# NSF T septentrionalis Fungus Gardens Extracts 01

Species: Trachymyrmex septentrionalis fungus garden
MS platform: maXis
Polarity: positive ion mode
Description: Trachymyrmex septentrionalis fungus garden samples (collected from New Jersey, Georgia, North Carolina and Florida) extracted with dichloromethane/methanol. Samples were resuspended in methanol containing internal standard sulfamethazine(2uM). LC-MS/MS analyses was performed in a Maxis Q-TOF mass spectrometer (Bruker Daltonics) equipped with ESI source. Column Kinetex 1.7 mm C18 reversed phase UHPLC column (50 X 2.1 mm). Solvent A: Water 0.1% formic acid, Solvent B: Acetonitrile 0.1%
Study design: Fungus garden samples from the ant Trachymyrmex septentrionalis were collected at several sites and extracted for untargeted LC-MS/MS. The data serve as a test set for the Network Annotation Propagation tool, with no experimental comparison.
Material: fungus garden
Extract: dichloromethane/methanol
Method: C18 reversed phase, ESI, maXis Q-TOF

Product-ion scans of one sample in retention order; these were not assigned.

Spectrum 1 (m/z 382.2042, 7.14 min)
191.1423 <1.00> 312.7546 <0.16> 380.1693 <0.16> 192.1483 <0.13> 241.1948 <0.11> 206.8777 <0.10> 360.2610 <0.09> 382.2025 <0.08> 325.1414 <0.08> 329.1113 <0.07> 331.2108 <0.07> 190.9572 <0.07> 283.9200 <0.07> 285.1107 <0.07> 346.1496 <0.07> 362.1731 <0.07> 363.1927 <0.06> 206.1617 <0.06> 380.2055 <0.06> 217.1537 <0.05> 197.1668 <0.05> 329.1425 <0.04> 362.1091 <0.04> 196.0268 <0.03>

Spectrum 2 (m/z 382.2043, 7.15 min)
191.1439 <1.00> 192.1434 <0.36> 343.1553 <0.15> 346.1753 <0.13> 296.1553 <0.11> 312.0871 <0.11> 194.0378 <0.09> 334.1697 <0.09> 347.1458 <0.08> 207.0445 <0.08> 286.9451 <0.08> 268.2995 <0.07> 359.2426 <0.07> 213.0369 <0.07> 287.1887 <0.07> 342.2002 <0.07> 210.0890 <0.06> 359.1375 <0.06> 273.1378 <0.06> 379.1706 <0.06> 210.0582 <0.06> 349.2246 <0.06> 375.1337 <0.06> 195.0441 <0.06> 281.0938 <0.06> 353.2002 <0.05> 329.1340 <0.05> 336.2344 <0.05> 155.0107 <0.05> 379.3114 <0.05> 315.0844 <0.04> 247.2019 <0.04> 270.8720 <0.03> 191.9458 <0.03>

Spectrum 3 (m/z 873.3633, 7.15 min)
448.1782 <1.00> 404.1861 <0.43> 449.1813 <0.20> 405.1873 <0.06> 450.1737 <0.05> 451.1922 <0.02> 382.1945 <0.02> 614.6951 <0.02> 203.2011 <0.02> 700.0394 <0.02>

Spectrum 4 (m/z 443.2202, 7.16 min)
414.3206 <1.00> 415.3263 <0.39> 427.3582 <0.34> 186.0759 <0.34> 272.0592 <0.31> 382.2099 <0.29> 175.1110 <0.23> 210.0564 <0.23> 225.1619 <0.19> 191.1042 <0.19> 287.1981 <0.17> 243.1705 <0.14> 316.2038 <0.13> 248.0209 <0.12> 383.2151 <0.12> 203.1830 <0.12> 409.3518 <0.12> 393.1216 <0.11> 367.3135 <0.11> 192.1144 <0.11> 274.0567 <0.11> 381.3426 <0.11> 293.2176 <0.10> 187.0819 <0.10> 300.2401 <0.10> 315.1899 <0.10> 186.1032 <0.10> 267.0473 <0.10> 270.0809 <0.09> 441.3406 <0.09> 253.1959 <0.09> 401.1184 <0.09> 255.1652 <0.09> 185.1326 <0.09> 387.1390 <0.08> 283.2756 <0.08>

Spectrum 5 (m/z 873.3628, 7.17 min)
448.1755 <1.00> 449.1769 <0.25> 404.1884 <0.16> 450.1794 <0.08> 405.1895 <0.04> 406.1930 <0.02>

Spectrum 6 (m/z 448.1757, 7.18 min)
448.1754 <1.00> 404.1858 <0.52> 406.1917 <0.07> 405.1841 <0.07> 410.3479 <0.07> 175.1179 <0.06> 287.1995 <0.06> 191.1002 <0.05> 191.1389 <0.04> 213.1636 <0.03> 218.1783 <0.03> 241.1862 <0.03> 231.1874 <0.03> 247.1707 <0.03> 427.3510 <0.03> 343.2609 <0.03> 355.1660 <0.03> 243.1803 <0.03> 261.1797 <0.03> 196.1147 <0.03> 428.3425 <0.03> 270.1946 <0.03> 429.3641 <0.03> 221.2224 <0.03> 409.1451 <0.03> 315.2212 <0.03> 301.2182 <0.03> 302.2327 <0.03> 311.2664 <0.03> 285.1874 <0.03> 285.2210 <0.03> 384.1977 <0.03> 233.0388 <0.03> 407.1749 <0.02> 338.0320 <0.02> 431.1399 <0.02>

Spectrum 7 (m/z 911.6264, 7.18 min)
911.6244 <1.00> 448.1736 <0.04> 605.5387 <0.02> 234.1828 <0.02> 504.1469 <0.01> 613.2707 <0.01> 815.4730 <0.01> 468.1240 <0.01> 449.1804 <0.01> 483.2710 <0.01> 739.4083 <0.01> 762.3268 <0.01> 424.8602 <0.01> 551.7366 <0.01> 240.1197 <0.01> 746.2996 <0.01> 253.1997 <0.01> 404.1907 <0.01> 486.9195 <0.01> 767.3438 <0.01> 901.2282 <0.01> 179.8111 <0.01> 208.0257 <0.01> 857.0186 <0.01> 860.9016 <0.01> 502.1359 <0.01> 855.4387 <0.01> 491.1762 <0.01> 780.3309 <0.01> 902.5051 <0.01> 874.4392 <0.01> 890.1984 <0.01> 489.1751 <0.01> 741.3996 <0.01> 487.2823 <0.01> 500.9818 <0.01>

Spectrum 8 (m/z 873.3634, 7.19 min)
448.1755 <1.00> 449.1780 <0.22> 404.1855 <0.16> 450.1750 <0.06> 405.1878 <0.04>

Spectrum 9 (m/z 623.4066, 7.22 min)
341.2083 <1.00> 323.1960 <0.30> 191.1065 <0.30> 357.1780 <0.25> 342.2114 <0.22> 375.1865 <0.15> 313.1889 <0.15> 339.1632 <0.13> 463.2812 <0.13> 553.3262 <0.13> 324.1952 <0.10> 251.1257 <0.09> 340.1616 <0.09> 358.1736 <0.08> 595.3864 <0.08> 329.1525 <0.07> 301.2109 <0.07> 173.1287 <0.07> 331.1902 <0.06> 565.3186 <0.06> 209.1232 <0.06> 192.1096 <0.05> 463.3192 <0.05> 449.1783 <0.05> 560.3140 <0.05> 252.1259 <0.05> 393.1514 <0.05> 333.1387 <0.05> 525.2914 <0.05> 325.1922 <0.05> 294.7173 <0.05> 307.2180 <0.05> 450.1792 <0.05> 298.2098 <0.05> 351.0964 <0.04> 357.2794 <0.04>

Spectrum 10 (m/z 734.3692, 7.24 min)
448.1754 <1.00> 449.1791 <0.25> 404.1863 <0.24> 450.1785 <0.06> 405.1925 <0.06> 306.1751 <0.03>

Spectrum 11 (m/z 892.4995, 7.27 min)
467.3119 <1.00> 468.3167 <0.28> 448.1760 <0.19> 469.3242 <0.05> 449.1768 <0.04> 629.3447 <0.02>

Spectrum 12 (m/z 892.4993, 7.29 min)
467.3110 <1.00> 468.3159 <0.58> 448.1754 <0.18> 687.3652 <0.12> 356.2026 <0.12> 716.5858 <0.12> 636.5310 <0.11> 449.1720 <0.10> 516.7491 <0.10> 323.2069 <0.10> 321.0826 <0.10> 587.3969 <0.09> 189.1647 <0.09> 468.2140 <0.09> 562.0698 <0.09> 404.1900 <0.09> 871.8501 <0.09> 890.2039 <0.09> 209.1107 <0.08> 775.3739 <0.08> 217.1581 <0.08> 266.2027 <0.08> 591.5244 <0.08> 270.2523 <0.07> 470.3150 <0.07> 643.3565 <0.07> 742.3155 <0.07> 470.8399 <0.07> 575.4911 <0.07> 505.0395 <0.07> 854.1266 <0.07> 419.1957 <0.06> 453.2123 <0.06> 198.8650 <0.06> 605.6624 <0.06> 850.9792 <0.06>

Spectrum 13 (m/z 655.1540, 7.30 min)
354.9470 <1.00> 356.9424 <0.27> 321.2404 <0.13> 355.9450 <0.12> 323.1992 <0.12> 326.2147 <0.11> 175.0946 <0.06> 358.9452 <0.06> 315.0952 <0.06> 582.7394 <0.06> 471.2451 <0.06> 357.1958 <0.06> 296.2745 <0.06> 653.3645 <0.05> 350.2288 <0.05> 231.0329 <0.05> 389.9170 <0.05> 623.2908 <0.05> 325.1712 <0.05> 251.1257 <0.05> 201.0822 <0.05> 612.9929 <0.05> 295.2520 <0.05> 375.1814 <0.04> 603.2756 <0.04> 384.1307 <0.04> 341.2105 <0.04> 424.8917 <0.04> 549.0159 <0.04> 360.2676 <0.04> 211.1298 <0.04> 325.2332 <0.04> 370.7886 <0.04> 439.6826 <0.04> 269.2472 <0.04> 413.1924 <0.04>

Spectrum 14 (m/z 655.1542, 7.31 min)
354.9464 <1.00> 356.9406 <0.36> 355.9466 <0.17> 325.2077 <0.15> 322.2359 <0.15> 321.2393 <0.12> 269.2611 <0.12> 375.1781 <0.11> 293.1616 <0.11> 448.1153 <0.11> 520.1292 <0.11> 455.1474 <0.10> 354.9982 <0.10> 581.2134 <0.10> 438.7283 <0.10> 414.9210 <0.09> 515.0136 <0.09> 322.1624 <0.09> 618.9857 <0.09> 477.0517 <0.09> 499.3065 <0.09> 583.2916 <0.09> 243.1629 <0.09> 327.2392 <0.09> 324.1996 <0.09> 409.3085 <0.09> 323.2106 <0.08> 341.2176 <0.08> 418.9322 <0.08> 485.2390 <0.08> 475.1903 <0.08> 653.4240 <0.08> 523.6929 <0.08> 447.2654 <0.07> 519.1107 <0.07> 285.2422 <0.07>

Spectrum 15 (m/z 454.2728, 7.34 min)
239.1416 <1.00> 240.1438 <0.26> 281.1516 <0.12> 238.1001 <0.06> 271.1140 <0.04> 454.2713 <0.04> 247.1045 <0.04> 263.1512 <0.04> 310.1722 <0.03> 343.1963 <0.03> 336.8863 <0.03> 301.1775 <0.03> 175.0748 <0.03> 239.2249 <0.03> 268.1259 <0.03> 184.0450 <0.03> 408.1370 <0.02> 399.2278 <0.02> 430.2900 <0.02> 275.2376 <0.02> 427.3212 <0.02> 350.2135 <0.02>

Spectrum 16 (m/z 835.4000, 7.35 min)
835.4003 <1.00> 808.0153 <0.13> 229.1534 <0.09> 283.2628 <0.07> 575.5054 <0.07> 714.8191 <0.06> 751.1332 <0.06> 299.2837 <0.06> 455.1852 <0.05> 504.1450 <0.05> 485.3712 <0.05> 816.4105 <0.05> 374.1052 <0.05> 212.1283 <0.05> 296.1342 <0.05> 315.1244 <0.05> 642.7636 <0.05> 447.0957 <0.05> 311.1475 <0.05> 485.1337 <0.05> 319.9465 <0.04> 663.0394 <0.04> 542.1400 <0.04> 293.1710 <0.04> 717.4376 <0.04> 307.2736 <0.04> 593.0175 <0.04> 459.2299 <0.04> 550.4669 <0.04> 413.2656 <0.04> 561.4937 <0.04> 722.4396 <0.04> 791.0508 <0.04> 251.0770 <0.04> 398.2520 <0.04> 832.3030 <0.04>

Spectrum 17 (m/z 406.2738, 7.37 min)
191.1443 <1.00> 239.1416 <0.91> 223.1054 <0.27> 240.1459 <0.20> 214.1025 <0.17> 247.1128 <0.16> 192.1465 <0.13> 255.1371 <0.12> 311.2048 <0.09> 203.1140 <0.06> 242.0956 <0.06> 191.2140 <0.06> 175.1356 <0.06> 240.1152 <0.06> 208.1329 <0.06> 278.9912 <0.05> 318.2155 <0.05> 387.1129 <0.05> 191.1111 <0.05> 335.1920 <0.05> 343.2236 <0.05> 238.1087 <0.05> 376.1907 <0.05> 175.1058 <0.04> 256.1336 <0.04> 348.9781 <0.04> 241.1505 <0.04> 193.1541 <0.04> 403.1317 <0.04> 383.1458 <0.03> 339.1401 <0.03> 255.1643 <0.03>

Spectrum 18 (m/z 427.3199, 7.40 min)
363.3137 <1.00> 253.1994 <0.81> 224.1478 <0.72> 425.2062 <0.71> 377.1848 <0.69> 225.1241 <0.68> 364.3618 <0.67> 285.1943 <0.60> 227.1849 <0.58> 228.1561 <0.58> 274.1445 <0.58> 176.0612 <0.55> 229.1258 <0.55> 353.2774 <0.55> 326.2138 <0.55> 172.1135 <0.53> 256.1688 <0.53> 267.1473 <0.52> 409.3051 <0.52> 287.1207 <0.51> 241.1546 <0.51> 284.0845 <0.49> 357.2487 <0.49> 261.1450 <0.48> 294.1890 <0.48> 367.3660 <0.47> 411.3331 <0.47> 393.1937 <0.45> 407.1557 <0.45> 324.2070 <0.44> 427.3142 <0.44> 197.1305 <0.40> 213.1584 <0.39> 362.2509 <0.39> 378.1960 <0.36> 201.1268 <0.36>

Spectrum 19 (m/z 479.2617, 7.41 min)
350.1510 <1.00> 189.0527 <0.78> 367.1358 <0.46> 351.1549 <0.37> 479.2613 <0.32> 317.1579 <0.31> 205.0276 <0.24> 206.0379 <0.19> 319.1638 <0.19> 318.1605 <0.16> 301.1614 <0.15> 238.0268 <0.12> 190.0534 <0.11> 352.1459 <0.09> 353.2287 <0.08> 183.0782 <0.08> 369.1429 <0.07> 373.2219 <0.07> 355.2271 <0.07> 320.1727 <0.07> 389.0677 <0.06> 264.8398 <0.06> 458.3545 <0.06> 406.2780 <0.06> 299.9583 <0.06> 320.9481 <0.05> 358.1667 <0.05> 173.0752 <0.05> 207.0479 <0.05> 366.1222 <0.05> 477.3239 <0.05> 303.1438 <0.05> 187.0148 <0.04> 399.2020 <0.04> 370.1443 <0.03> 325.2289 <0.02>

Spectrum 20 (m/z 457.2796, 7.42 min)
295.1714 <1.00> 277.1605 <0.52> 179.0536 <0.15> 278.1711 <0.13> 296.1750 <0.12> 181.0455 <0.05> 180.0529 <0.05> 297.1721 <0.04> 229.1632 <0.03> 174.1066 <0.02> 429.2548 <0.02> 357.1718 <0.02> 373.1756 <0.02> 396.1658 <0.02>

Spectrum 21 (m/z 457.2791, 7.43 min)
295.1724 <1.00> 277.1634 <0.42> 278.1635 <0.27> 179.0500 <0.20> 296.1804 <0.16> 243.1768 <0.05> 180.0549 <0.05> 165.0766 <0.05> 193.1094 <0.04> 217.1566 <0.04> 334.0449 <0.04> 211.0162 <0.04> 337.1038 <0.04> 263.1289 <0.04> 300.0030 <0.04> 189.1569 <0.04> 218.1654 <0.03> 206.0781 <0.03> 278.1147 <0.03> 303.2246 <0.03> 374.2100 <0.03> 379.2113 <0.03> 426.9832 <0.03> 271.8986 <0.03> 191.1455 <0.03> 297.1653 <0.03> 199.2082 <0.03> 311.0677 <0.03> 396.1389 <0.03> 230.0715 <0.03> 229.1660 <0.02> 371.2894 <0.02> 214.1288 <0.02> 425.3060 <0.02> 404.0581 <0.02> 231.1717 <0.02>

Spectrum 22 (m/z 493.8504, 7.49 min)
429.2781 <1.00> 242.0998 <0.84> 447.2974 <0.83> 313.1975 <0.72> 324.2055 <0.70> 389.2538 <0.67> 440.1719 <0.66> 433.2738 <0.63> 448.3137 <0.63> 247.0103 <0.60> 345.2469 <0.60> 452.2982 <0.60> 451.1573 <0.57> 474.1341 <0.54> 323.2066 <0.54> 377.2222 <0.54> 446.2531 <0.52> 221.1562 <0.50> 371.2401 <0.50> 339.2231 <0.48> 233.1764 <0.46> 362.1864 <0.44> 331.2241 <0.44> 338.9957 <0.44> 239.1344 <0.43> 310.1881 <0.42> 401.1276 <0.42> 273.1613 <0.42> 303.0801 <0.41> 451.2758 <0.39> 270.1464 <0.37> 300.0042 <0.34> 334.0385 <0.34> 339.1638 <0.34> 367.3677 <0.34> 367.2625 <0.33>

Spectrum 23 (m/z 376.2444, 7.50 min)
376.2421 <1.00> 316.2260 <0.28> 245.1185 <0.21> 199.1496 <0.20> 264.1157 <0.19> 339.2191 <0.18> 313.3881 <0.17> 204.1003 <0.15> 359.1589 <0.13> 265.1183 <0.12> 285.0708 <0.09>

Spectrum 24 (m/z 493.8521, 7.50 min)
410.0193 <1.00> 331.2129 <0.84> 487.3379 <0.78> 447.3058 <0.70> 239.1385 <0.69> 437.2858 <0.68> 184.0718 <0.66> 363.1777 <0.64> 339.2204 <0.63> 195.0990 <0.59> 295.0666 <0.55> 341.1968 <0.55> 399.2034 <0.55> 396.1617 <0.54> 414.3294 <0.53> 219.0206 <0.52> 195.0777 <0.49> 274.1060 <0.49> 492.2725 <0.49> 320.9479 <0.48> 269.0823 <0.47> 389.2478 <0.47> 198.1276 <0.45> 376.2767 <0.45> 396.3056 <0.45> 279.1423 <0.44> 434.2839 <0.43> 429.2953 <0.42> 440.2920 <0.42> 397.1111 <0.41> 313.1985 <0.40> 225.0080 <0.39> 351.2000 <0.36> 478.4066 <0.36> 346.1806 <0.35> 322.1662 <0.35>

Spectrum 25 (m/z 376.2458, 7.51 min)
376.2493 <1.00> 264.1207 <0.28> 182.1246 <0.19> 341.1808 <0.18> 343.2180 <0.17> 359.1911 <0.14> 307.1243 <0.10> 316.2152 <0.09> 207.1406 <0.09> 228.1785 <0.09> 204.0997 <0.08> 242.0901 <0.08> 339.8928 <0.06> 360.1874 <0.04>

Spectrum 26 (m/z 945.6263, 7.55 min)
359.1899 <1.00> 643.4022 <0.99> 644.4081 <0.31> 341.1768 <0.26> 377.1977 <0.20> 944.0015 <0.11> 378.2030 <0.10> 645.4216 <0.10> 627.0406 <0.06> 360.1941 <0.05> 310.2846 <0.05> 942.3107 <0.05> 305.1288 <0.04> 886.5056 <0.04> 357.1808 <0.04> 614.3409 <0.04> 342.1804 <0.04> 580.3787 <0.04> 199.1237 <0.04> 356.2102 <0.04> 820.8464 <0.04> 400.2173 <0.04> 628.4224 <0.04> 641.4112 <0.04> 499.2342 <0.04> 385.2267 <0.03> 624.1267 <0.03> 934.3061 <0.03> 660.2983 <0.03> 676.0603 <0.03> 343.2222 <0.03> 757.3696 <0.03> 767.4695 <0.03> 361.1996 <0.03> 659.3861 <0.03> 650.8193 <0.03>

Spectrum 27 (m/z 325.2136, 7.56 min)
325.2155 <1.00> 169.9984 <0.17> 313.1151 <0.15> 199.1092 <0.13> 290.1994 <0.13> 187.2227 <0.13> 308.2126 <0.12> 280.9741 <0.11> 269.0441 <0.11> 265.1113 <0.10> 318.1367 <0.09> 323.1996 <0.07> 307.1934 <0.06>

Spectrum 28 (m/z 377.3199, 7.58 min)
341.1767 <1.00> 359.1905 <0.51> 234.1385 <0.23> 294.1497 <0.22> 251.1761 <0.21> 377.3171 <0.18> 220.0960 <0.17> 275.2464 <0.16> 318.0977 <0.14> 375.3022 <0.13> 221.1684 <0.12> 318.8750 <0.12> 231.0898 <0.12> 309.1234 <0.12> 252.1445 <0.10> 198.1334 <0.10> 272.0941 <0.10> 207.1150 <0.09> 316.2204 <0.08> 355.1485 <0.08> 186.0855 <0.07> 361.1770 <0.07> 342.1796 <0.07> 342.2595 <0.07> 293.0342 <0.07> 298.1777 <0.07> 375.2474 <0.06> 185.1346 <0.05> 347.8020 <0.04> 278.1275 <0.04>

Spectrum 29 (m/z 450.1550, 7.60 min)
394.0940 <1.00> 316.0790 <0.54> 356.1140 <0.31> 260.0206 <0.26> 396.0896 <0.24> 283.1631 <0.22> 349.6599 <0.17> 395.0950 <0.15> 406.0588 <0.13> 199.1070 <0.12> 183.1139 <0.12> 318.0768 <0.12> 227.1078 <0.12> 206.0399 <0.11> 437.0624 <0.11> 206.1280 <0.11> 177.0897 <0.11> 265.1865 <0.11> 363.2836 <0.11> 316.1134 <0.10> 198.0672 <0.09> 262.0107 <0.09> 337.1947 <0.09> 188.1753 <0.09> 212.1102 <0.09> 225.1276 <0.08> 375.1625 <0.08> 387.2634 <0.08> 261.0222 <0.07> 325.2106 <0.07> 397.0957 <0.07> 399.3214 <0.07> 356.1586 <0.07> 283.0291 <0.07> 358.1512 <0.07> 226.0848 <0.07>

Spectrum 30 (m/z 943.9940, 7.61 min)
643.4029 <1.00> 359.1861 <0.38> 341.1805 <0.22> 644.4053 <0.21> 378.1997 <0.12> 377.1951 <0.12> 360.1968 <0.07> 645.4075 <0.06> 342.1807 <0.05> 364.0826 <0.04> 653.3780 <0.04> 265.2593 <0.03> 640.4329 <0.03> 589.8421 <0.03> 665.3802 <0.03> 909.1757 <0.03> 943.9899 <0.03> 499.2917 <0.03> 523.4759 <0.03> 382.2962 <0.03> 748.4506 <0.03> 361.2058 <0.02> 491.7656 <0.02> 587.4865 <0.02> 480.1418 <0.02> 436.2054 <0.02> 870.9944 <0.02> 199.0724 <0.02> 371.2182 <0.02> 474.0880 <0.02> 478.3373 <0.02> 792.4639 <0.02> 809.8658 <0.02> 283.0143 <0.02> 791.2786 <0.02> 537.2906 <0.02>

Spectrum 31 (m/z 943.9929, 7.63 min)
643.4103 <1.00> 644.4083 <0.41> 359.1951 <0.41> 341.1807 <0.27> 347.1941 <0.17> 377.2029 <0.16> 645.4046 <0.15> 360.1878 <0.14> 474.7278 <0.09> 869.9271 <0.09> 905.8910 <0.08> 325.2049 <0.08> 323.1295 <0.08> 579.2327 <0.08> 188.9729 <0.08> 523.0731 <0.08> 640.3248 <0.08> 482.2751 <0.07> 770.3998 <0.07> 923.5760 <0.07> 941.7988 <0.07> 295.1668 <0.07> 823.2426 <0.07> 546.8227 <0.07> 251.0769 <0.07> 416.2643 <0.07> 326.0050 <0.06> 462.2942 <0.06> 659.3857 <0.06> 389.2087 <0.06> 442.1962 <0.06> 454.7469 <0.06> 526.1320 <0.06> 662.9830 <0.06> 940.5544 <0.06> 498.3250 <0.06>

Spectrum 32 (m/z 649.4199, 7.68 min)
347.1985 <1.00> 348.1986 <0.21> 509.7989 <0.12> 341.1826 <0.09> 377.2462 <0.09> 227.1228 <0.09> 345.2048 <0.08> 525.2021 <0.07> 488.4895 <0.07> 343.2670 <0.07> 378.2019 <0.07> 173.0738 <0.07> 381.1973 <0.06> 288.2422 <0.06> 512.2966 <0.06> 251.1305 <0.06> 251.0725 <0.06> 345.2666 <0.05> 377.1878 <0.05> 484.1392 <0.05> 349.1976 <0.05> 545.3132 <0.05> 554.8580 <0.05> 284.2678 <0.05> 466.2775 <0.05> 532.1533 <0.05> 283.2623 <0.05> 566.3920 <0.04> 337.2686 <0.04> 393.2338 <0.04> 509.0266 <0.04> 562.4094 <0.04> 481.2581 <0.04> 448.4434 <0.04> 351.2109 <0.04> 365.2072 <0.04>

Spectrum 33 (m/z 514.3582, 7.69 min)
447.2927 <1.00> 389.2484 <0.82> 505.3466 <0.74> 313.2006 <0.53> 371.2368 <0.51> 390.2534 <0.46> 504.3286 <0.39> 506.3337 <0.37> 377.1932 <0.31> 429.2764 <0.29> 425.3247 <0.28> 445.2848 <0.25> 373.2461 <0.24> 273.1606 <0.23> 325.2126 <0.22> 233.1908 <0.22> 487.3152 <0.22> 409.7446 <0.21> 497.2696 <0.19> 345.2337 <0.18> 508.3674 <0.18> 448.3073 <0.17> 512.2980 <0.17> 399.1357 <0.17> 331.2132 <0.17> 292.2198 <0.16> 332.2083 <0.16> 453.2536 <0.16> 255.1557 <0.15> 337.0549 <0.15> 377.2611 <0.15> 457.1040 <0.15> 207.1009 <0.15> 430.2958 <0.15> 489.3326 <0.14> 511.3040 <0.14>

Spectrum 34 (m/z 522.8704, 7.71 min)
389.2471 <1.00> 447.2893 <0.65> 505.3333 <0.65> 487.3388 <0.34> 294.1649 <0.24> 387.2322 <0.24> 503.3103 <0.23> 371.2408 <0.23> 331.2190 <0.21> 467.3012 <0.20> 506.3300 <0.19> 234.1792 <0.19> 310.1929 <0.18> 461.2509 <0.17> 469.0797 <0.17> 332.2152 <0.17> 465.2925 <0.16> 313.2299 <0.16> 449.2853 <0.16> 308.1758 <0.15> 313.1912 <0.15> 225.1473 <0.14> 394.3205 <0.14> 420.2128 <0.14> 496.2696 <0.13> 515.7890 <0.13> 189.8578 <0.13> 274.9977 <0.12> 442.3347 <0.12> 521.3252 <0.12>

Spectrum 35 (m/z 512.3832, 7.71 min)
389.2487 <1.00> 447.2968 <0.49> 505.3367 <0.40> 331.2011 <0.28> 506.3398 <0.20> 313.1960 <0.18> 233.1726 <0.16> 377.2098 <0.15> 197.1136 <0.15> 510.2785 <0.15> 469.0932 <0.14> 371.2410 <0.13> 257.2362 <0.12> 213.1437 <0.11> 236.0122 <0.11> 448.2861 <0.11> 427.9745 <0.10> 509.2738 <0.10> 332.2135 <0.10> 487.3241 <0.10> 329.1954 <0.09> 317.0970 <0.09> 323.2847 <0.09> 377.2426 <0.09> 255.1586 <0.08> 477.1407 <0.08> 247.1086 <0.08> 234.1788 <0.08> 347.1943 <0.08> 347.1619 <0.08> 387.2672 <0.08> 273.1646 <0.07> 287.0097 <0.07> 440.9113 <0.07> 445.2850 <0.07>

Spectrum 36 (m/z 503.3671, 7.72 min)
233.1747 <1.00> 367.2672 <0.89> 321.1799 <0.65> 363.1549 <0.65> 317.1748 <0.63> 501.3099 <0.62> 290.0596 <0.55> 264.0986 <0.53> 311.1419 <0.52> 334.1901 <0.52> 351.1762 <0.52> 488.1585 <0.50> 193.1411 <0.50> 321.2127 <0.47> 443.4785 <0.47> 228.9888 <0.43> 324.1532 <0.42> 340.3150 <0.42> 283.2546 <0.42> 425.3072 <0.42> 335.1931 <0.40> 233.2039 <0.39> 201.0392 <0.37> 440.3107 <0.37> 345.1848 <0.37> 501.3475 <0.34> 416.2489 <0.33> 309.2270 <0.32> 318.1823 <0.32> 501.3929 <0.28> 347.1980 <0.25> 435.2977 <0.24> 469.0522 <0.23>

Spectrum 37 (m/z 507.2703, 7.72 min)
507.2700 <1.00> 425.9872 <0.09> 338.2125 <0.04> 359.1846 <0.03> 239.0692 <0.03> 353.1910 <0.03> 374.2638 <0.03> 215.0680 <0.03> 195.1077 <0.03> 371.2577 <0.03> 227.9965 <0.03> 449.3030 <0.03> 474.1599 <0.03> 488.1931 <0.03> 311.2556 <0.03> 437.0698 <0.02> 307.1151 <0.02> 186.0932 <0.02> 260.0024 <0.02> 298.0638 <0.02> 447.2721 <0.02> 505.1030 <0.02> 197.0868 <0.02> 387.2242 <0.02> 458.9235 <0.02> 242.1514 <0.02> 505.2744 <0.02> 462.4880 <0.01> 258.1523 <0.01> 491.1296 <0.01> 501.9879 <0.01>

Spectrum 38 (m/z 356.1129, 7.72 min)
356.1108 <1.00> 300.0491 <0.41> 322.1238 <0.20> 354.2798 <0.15> 189.1300 <0.12> 341.2150 <0.10> 301.0602 <0.10> 175.1100 <0.09> 207.0818 <0.09> 191.1433 <0.09> 193.0686 <0.09> 273.1988 <0.09> 241.0532 <0.08> 267.0644 <0.08> 190.1291 <0.08> 308.1070 <0.08> 173.0364 <0.07> 209.0918 <0.07> 281.0793 <0.06> 184.0152 <0.06> 300.0899 <0.06> 181.9919 <0.06> 259.0367 <0.06> 310.1509 <0.06> 167.9944 <0.06> 276.1411 <0.05> 339.1866 <0.05> 323.1314 <0.04> 302.0493 <0.04> 303.0487 <0.04> 297.1182 <0.04> 299.1562 <0.04> 218.9526 <0.04> 256.2491 <0.04> 242.0558 <0.04> 255.1341 <0.03>

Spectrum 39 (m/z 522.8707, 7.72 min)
447.2925 <1.00> 389.2549 <0.90> 331.2155 <0.26> 448.2995 <0.25> 505.3337 <0.23> 310.1885 <0.22> 392.2513 <0.20> 520.3652 <0.19> 503.3310 <0.19> 256.1639 <0.18> 390.2562 <0.18> 468.7075 <0.17> 255.0942 <0.15> 337.2689 <0.15> 314.1856 <0.15> 315.1175 <0.14> 387.2308 <0.14> 357.0147 <0.14> 409.1763 <0.13> 451.4984 <0.13> 477.3333 <0.13> 521.2709 <0.13> 326.2026 <0.12> 233.1495 <0.12> 313.1883 <0.12> 337.1962 <0.12> 353.2180 <0.12> 363.0903 <0.12> 367.8033 <0.12> 410.2225 <0.11> 188.9674 <0.11> 347.1692 <0.11> 293.1916 <0.11> 477.2903 <0.11> 289.1525 <0.11> 341.1757 <0.11>

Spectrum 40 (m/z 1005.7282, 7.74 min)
665.3881 <1.00> 401.2102 <0.73> 417.1480 <0.49> 662.4125 <0.47> 377.1983 <0.47> 419.2264 <0.45> 643.4014 <0.45> 661.4140 <0.43> 684.3987 <0.43> 666.4081 <0.41> 683.4032 <0.31> 359.1993 <0.24> 644.4202 <0.23> 679.4340 <0.22> 701.4011 <0.22> 291.2256 <0.22> 405.2358 <0.22> 453.2622 <0.20> 481.1053 <0.18> 184.0701 <0.18> 685.4090 <0.18> 377.1527 <0.17> 387.1672 <0.16> 258.2253 <0.16> 352.3083 <0.16> 666.3176 <0.16> 645.3943 <0.15> 233.1714 <0.15> 767.8733 <0.15> 945.6872 <0.15> 325.2068 <0.15> 304.2459 <0.14> 438.2248 <0.14> 886.5215 <0.14> 660.5302 <0.14> 949.7695 <0.14>
